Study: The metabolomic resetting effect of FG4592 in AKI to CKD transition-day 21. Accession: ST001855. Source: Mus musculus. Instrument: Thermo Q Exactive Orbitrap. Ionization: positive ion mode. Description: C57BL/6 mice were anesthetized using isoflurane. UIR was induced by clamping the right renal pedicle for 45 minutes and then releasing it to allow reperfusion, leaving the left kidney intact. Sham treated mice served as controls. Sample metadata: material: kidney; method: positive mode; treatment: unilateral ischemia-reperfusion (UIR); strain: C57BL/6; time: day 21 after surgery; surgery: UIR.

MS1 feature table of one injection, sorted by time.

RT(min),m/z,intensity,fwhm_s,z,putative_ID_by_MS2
1.80,271.0,1.3e7,8,-,
1.80,218.1,9.5e6,8,1,C10H20NO4+
1.80,185.1,6.8e6,6,1,
1.82,279.2,2.0e7,6,-,
1.82,170.1,1.5e7,4,1,
1.82,270.0,1.1e7,6,-,
1.82,271.0,1.1e7,4,-,
1.82,229.1,8.6e6,4,1,
1.82,173.1,7.8e6,7,1,C7H13N2O3+
1.82,130.0,6.5e6,7,-,
1.85,149.0,2.0e7,15,1,C8H5O3+
1.87,203.1,5.2e7,6,1,C9H19N2O3+
1.87,100.1,3.1e7,6,1,
1.90,203.1,5.6e7,6,1,C9H19N2O3+
1.90,149.0,2.0e7,9,1,C8H5O3+
1.90,144.1,6.9e6,11,1,C7H14NO2+
1.92,254.1,4.7e6,6,1,
1.94,100.1,3.3e7,8,1,
1.94,174.1,1.6e7,6,1,C7H12NO4+
1.94,277.1,1.5e7,4,1,.gamma.-Glutamyl-L-glutamic Acid; C10H16N2O7 [M+H]+
1.94,172.1,5.9e6,8,-,
1.97,279.2,2.0e7,20,-,
1.97,130.0,5.8e6,7,1,
2.01,100.1,2.9e7,6,-,
2.01,162.1,1.7e7,4,1,Glutamic acid gamma methyl ester; C6H11NO4 [M+H]+
2.01,136.1,1.2e7,4,-,
2.04,176.1,5.9e7,6,1,
2.04,348.1,3.0e7,5,1,C10H15N5O7P+
2.04,219.1,4.4e6,8,-,
2.06,137.0,8.3e8,6,1,
2.06,205.1,2.4e8,5,1,C8H17N2O2S+
2.06,133.0,9.2e7,6,1,C5H9O2S+
2.06,176.1,8.6e7,3,1,
2.06,204.1,5.5e7,6,1,C9H18NO4+
2.06,198.1,2.0e7,8,1,
2.06,184.1,1.8e7,5,1,C10H18NO2+
2.06,104.1,1.7e7,5,1,
2.06,247.1,8.8e6,3,-,
2.06,146.1,8.0e6,10,1,
2.06,217.2,5.6e6,6,1,
